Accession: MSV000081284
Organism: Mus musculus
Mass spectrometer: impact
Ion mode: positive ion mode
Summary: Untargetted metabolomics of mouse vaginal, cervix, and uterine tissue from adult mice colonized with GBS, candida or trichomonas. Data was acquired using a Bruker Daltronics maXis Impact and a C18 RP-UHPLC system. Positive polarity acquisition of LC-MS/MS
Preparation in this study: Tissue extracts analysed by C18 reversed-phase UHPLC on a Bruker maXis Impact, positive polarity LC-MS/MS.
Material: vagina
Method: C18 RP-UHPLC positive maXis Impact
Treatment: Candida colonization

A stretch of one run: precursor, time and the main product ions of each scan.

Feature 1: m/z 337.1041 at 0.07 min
MAJOR (> 50 %):
312.9286, 294.9174
MODERATE (10–50 %):
337.1061, 314.9251, 313.9270, 308.9077, 299.9029, 297.8984, 296.9164, 295.9129, 290.8964, 276.9074, 272.8847, 269.9197
MINOR (≤ 10 %):
326.9199, 317.9404, 309.9023, 306.8990, 260.9123, 258.9330, 258.8969

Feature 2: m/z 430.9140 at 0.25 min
MAJOR (> 50 %):
164.9204, 90.9775
MODERATE (10–50 %):
306.8513, 238.8519, 232.9025, 226.9506, 224.8762, 186.9121, 180.8947, 169.9859, 166.9180, 158.9640, 98.9204, 96.9214
MINOR (≤ 10 %):
260.8415, 254.9007, 244.8699, 234.9003, 228.0359, 222.8799, 220.8974, 182.8920, 168.9608, 167.0782, 112.8952, 80.9495

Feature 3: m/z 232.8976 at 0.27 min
MAJOR (> 50 %):
104.1069
MODERATE (10–50 %):
171.1100, 164.9196, 105.1105, 96.9229
MINOR (≤ 10 %):
172.1122, 98.9212

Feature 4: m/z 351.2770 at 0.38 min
MAJOR (> 50 %):
158.1533
MODERATE (10–50 %):
193.0024, 159.1576
MINOR (≤ 10 %):
292.9161, 275.9050, 274.9045, 247.9357, 239.0087, 220.9971, 211.0145, 174.9900, 159.0241, 140.0681, 137.0456, 136.0629, 123.1156

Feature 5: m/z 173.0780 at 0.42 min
MAJOR (> 50 %):
173.0789, 170.9604, 153.0070, 134.9430, 133.9793, 130.0644, 122.0206, 84.9595, 78.9976
MODERATE (10–50 %):
171.1482, 171.0148, 156.9730, 154.0873, 150.9767, 144.0979, 142.9839, 138.9568, 124.0727, 106.0613, 102.9690, 99.0017, 97.0067, 96.0794, 88.9532, 86.0605, 69.0342, 68.0513

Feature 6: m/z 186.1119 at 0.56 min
MAJOR (> 50 %):
186.1118, 174.9836
MODERATE (10–50 %):
156.9734, 142.9846, 133.9796, 82.0663
MINOR (≤ 10 %):
176.9814, 175.9839, 172.9671, 163.9633, 158.9882, 140.9797, 138.9612, 138.0896, 134.9423, 124.9733, 115.9686, 103.9965, 100.0768, 84.9596, 83.0699, 83.0510

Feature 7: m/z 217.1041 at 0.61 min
MAJOR (> 50 %):
217.1043
MODERATE (10–50 %):
200.9447
MINOR (≤ 10 %):
215.0194, 208.9654, 198.9312, 194.9501, 191.9423, 180.9215, 176.9364, 170.9634, 158.9262, 154.9313, 142.1223, 134.9389, 130.9356, 105.0327, 84.9591

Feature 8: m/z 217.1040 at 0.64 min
MAJOR (> 50 %):
217.1044
MODERATE (10–50 %):
200.9463
MINOR (≤ 10 %):
215.0197, 202.9587, 201.9449, 198.9309, 197.0080, 194.9459, 193.9500, 191.9367, 190.9502, 176.9336, 174.9857, 172.9426, 170.9659, 160.9890, 158.9268, 157.0849, 152.9501, 151.0260, 149.0087, 142.1201, 134.9389, 133.0166, 131.0035, 123.0241, 115.0072, 112.9891, 105.0332, 84.9592

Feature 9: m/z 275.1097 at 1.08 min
MAJOR (> 50 %):
234.9513
MODERATE (10–50 %):
275.1094, 252.9619, 235.9493, 216.9407
MINOR (≤ 10 %):
269.9221, 257.9637, 254.9625, 253.9600, 248.9420, 236.9509, 234.8999, 217.9419, 217.1046, 212.9198, 198.9300, 188.9738, 180.9453, 158.9270, 152.9525, 134.9410, 84.9567

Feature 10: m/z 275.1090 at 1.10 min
MAJOR (> 50 %):
234.9514
MODERATE (10–50 %):
252.9608, 216.9398
MINOR (≤ 10 %):
275.1092, 266.9531, 257.9665, 254.9622, 253.9601, 252.9136, 250.9411, 248.9384, 236.9500, 235.9516, 217.1031, 198.9302, 176.9391, 170.9613, 158.9276, 152.9510, 134.9438, 84.9584

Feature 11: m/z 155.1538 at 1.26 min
MAJOR (> 50 %):
142.9840, 133.9796
MODERATE (10–50 %):
155.1542, 152.9521, 134.9418, 124.9732, 116.9301, 73.0750
MINOR (≤ 10 %):
134.9963, 134.9215, 115.9714, 106.9914, 103.9955, 97.0072, 84.9607, 78.9857

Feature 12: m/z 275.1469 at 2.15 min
MAJOR (> 50 %):
234.9511
MODERATE (10–50 %):
275.1457, 252.9615, 235.9505, 216.9403
MINOR (≤ 10 %):
266.9464, 257.9669, 254.9579, 253.9603, 248.9382, 236.9504, 230.9295, 217.9421, 212.9205, 199.9319, 198.9299, 174.9833, 170.9627, 158.9266, 134.9407, 84.9612

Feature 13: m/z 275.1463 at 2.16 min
MAJOR (> 50 %):
234.9510
MODERATE (10–50 %):
252.9613, 216.9400
MINOR (≤ 10 %):
275.1454, 257.9676, 254.9595, 253.9609, 250.9384, 248.9403, 236.9508, 235.9518, 230.9297, 217.9383, 200.9254, 198.9297, 194.9468, 188.9752, 176.9363, 174.9860, 170.9630, 158.9271, 152.9493, 84.9579

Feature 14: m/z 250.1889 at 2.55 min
MAJOR (> 50 %):
234.9500
MODERATE (10–50 %):
216.9388, 200.9453, 158.1152, 123.1167, 116.1063, 102.0916, 91.0535
MINOR (≤ 10 %):
239.9336, 235.9498, 198.9287, 184.9716, 174.9819, 84.0784, 81.0728

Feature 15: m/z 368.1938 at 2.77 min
MAJOR (> 50 %):
368.1938
MODERATE (10–50 %):
283.1399
MINOR (≤ 10 %):
366.1772, 329.8889, 284.1464, 247.9314, 231.1105, 193.9440, 176.1073, 136.0784, 120.0831

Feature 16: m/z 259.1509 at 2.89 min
MAJOR (> 50 %):
259.1506, 234.9510
MODERATE (10–50 %):
254.9550, 252.9577, 235.9493, 216.9403
MINOR (≤ 10 %):
253.9569, 248.9411, 236.9467, 230.9273, 229.0918, 218.9420, 212.9182, 202.1033, 200.9197, 199.9307, 198.9284, 194.9099, 145.0480, 142.9848, 139.1120, 133.9807, 123.1188, 102.0920

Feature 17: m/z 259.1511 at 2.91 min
MAJOR (> 50 %):
259.1506, 234.9503
MODERATE (10–50 %):
252.9577, 248.9406, 235.9503, 216.9404
MINOR (≤ 10 %):
254.9572, 253.9599, 247.1053, 238.9256, 237.9394, 236.9456, 230.9294, 218.9317, 217.9355, 212.9194, 200.9299, 199.9286, 198.9291, 194.9041, 142.9824, 133.9790, 102.0902

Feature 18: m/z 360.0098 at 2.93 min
MAJOR (> 50 %):
357.2006, 338.9109, 336.8948, 329.8871, 320.8993, 310.9128, 308.9043, 304.8946, 299.8969, 290.9059, 271.9243, 269.9153, 262.9196, 260.9169, 120.0802
MODERATE (10–50 %):
339.9002, 330.8840, 309.9055, 209.0978

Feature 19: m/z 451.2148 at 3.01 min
MAJOR (> 50 %):
451.2148
MODERATE (10–50 %):
393.2088
MINOR (≤ 10 %):
449.1976, 434.8689, 432.8628, 415.8571, 414.8615, 395.2176, 394.2129, 393.1279, 391.1160, 352.9885, 302.1926, 249.0623, 239.0866, 184.1687, 159.1153, 153.1109, 152.1066, 135.1044, 129.1034, 128.1065, 123.1159, 120.0806, 119.0831, 104.1061, 103.0923, 102.0905

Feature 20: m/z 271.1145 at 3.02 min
MAJOR (> 50 %):
247.0847
MODERATE (10–50 %):
248.0879, 229.0727, 219.0892, 202.1054, 201.0789, 191.0584, 145.0497, 133.0161, 84.9605
MINOR (≤ 10 %):
247.0207, 237.1006, 234.9514, 231.0535, 215.1260, 203.0327, 191.0206, 184.0710, 183.0647, 177.0458, 173.0508, 173.0094, 159.0313, 155.0003, 151.0265, 149.0137, 147.0322, 129.1029, 109.1007, 99.0472, 84.0793

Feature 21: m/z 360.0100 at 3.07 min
MAJOR (> 50 %):
358.2095
MODERATE (10–50 %):
252.9621, 234.9505, 202.1075, 123.1167
MINOR (≤ 10 %):
357.1945, 342.1932, 338.9056, 332.1613, 331.0316, 320.8897, 318.8748, 300.8982, 299.9004, 290.8971, 286.9767, 274.9802, 271.9292, 269.9183, 260.9239, 227.0210, 174.9859, 145.0480, 143.0944, 109.1022, 102.0903

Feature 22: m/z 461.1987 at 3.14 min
MAJOR (> 50 %):
461.1991
MODERATE (10–50 %):
459.1847
MINOR (≤ 10 %):
458.3340, 446.8630, 419.8430, 410.8423, 368.8775, 359.8680, 271.1164, 269.0888, 214.1192, 179.0477, 177.0325, 162.0189, 140.1449, 139.1122, 136.0763, 131.0425, 129.1022, 110.0697, 103.0946, 102.0912, 86.0992, 70.0649

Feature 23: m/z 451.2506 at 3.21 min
MAJOR (> 50 %):
451.2508
MODERATE (10–50 %):
449.1956, 414.8632
MINOR (≤ 10 %):
435.3399, 432.8616, 430.8691, 416.8636, 415.8611, 391.1913, 370.8925, 368.8869, 216.1205, 209.1714, 202.1089, 184.0706, 183.1546, 136.0746, 129.1044, 124.0776, 120.0814, 110.0702, 101.0727

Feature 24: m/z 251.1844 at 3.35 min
MAJOR (> 50 %):
234.9509
MODERATE (10–50 %):
200.9457, 160.0856, 159.0839
MINOR (≤ 10 %):
239.9332, 230.9276, 216.9390, 209.9529, 198.9322, 191.9442, 184.9683, 174.9836, 161.0830, 153.0925, 146.0596, 123.1161, 84.0824, 81.0699

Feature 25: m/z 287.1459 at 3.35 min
MAJOR (> 50 %):
287.1455, 215.1248
MODERATE (10–50 %):
244.9356, 234.9490, 202.1073, 145.0486
MINOR (≤ 10 %):
262.9333, 261.9183, 252.9619, 245.1478, 216.1198, 215.0240, 123.1173, 102.0915

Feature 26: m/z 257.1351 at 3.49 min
MAJOR (> 50 %):
234.9517
MODERATE (10–50 %):
257.1362, 254.9531, 252.9574, 236.9480, 235.9493, 216.9393, 198.9288
MINOR (≤ 10 %):
255.1228, 253.9454, 248.9393, 245.0696, 230.9310, 227.0592, 213.0306, 212.9176, 189.0435, 176.9385, 158.9297

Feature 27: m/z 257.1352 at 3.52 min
MAJOR (> 50 %):
234.9510
MODERATE (10–50 %):
257.1353, 252.9584, 216.9389
MINOR (≤ 10 %):
254.9541, 253.9534, 248.9406, 245.0685, 236.9494, 235.9425, 212.9140, 211.0772, 198.9291, 194.9467, 194.9091, 158.9275, 84.9598

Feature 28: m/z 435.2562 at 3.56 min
MAJOR (> 50 %):
435.2562
MODERATE (10–50 %):
159.0840
MINOR (≤ 10 %):
433.2401, 432.8620, 414.8651, 396.8748, 395.2018, 386.8935, 378.8687, 369.8718, 368.8847, 360.8606, 350.8730, 342.8561, 332.8642, 288.1429, 287.1405, 233.0568, 202.1224, 184.1190, 179.0517, 162.0228, 161.0807, 145.0514, 142.0272, 130.0528, 129.1024, 129.0639, 127.1112, 123.1140, 120.0829, 99.0790, 77.0161, 76.0227, 70.0689

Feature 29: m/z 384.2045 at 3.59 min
MAJOR (> 50 %):
384.2042
MODERATE (10–50 %):
382.2079, 381.6975, 381.1945, 364.9073, 359.1857, 332.8930, 331.2159, 314.8886, 313.2020, 299.1619, 230.9306, 205.1323, 202.1056

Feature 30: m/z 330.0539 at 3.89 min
MAJOR (> 50 %):
241.2042, 156.0749, 156.0110, 108.0440
MODERATE (10–50 %):
311.0802, 308.9107, 290.9003, 287.1479, 277.0918, 269.9209, 245.1034, 240.0006, 230.0422, 216.0283, 212.0324, 202.1068, 170.0521, 163.0277, 154.0607, 145.0471, 142.1223, 127.0495, 123.1154, 92.0496
MINOR (≤ 10 %):
248.0564, 218.0202, 214.0842, 149.0588
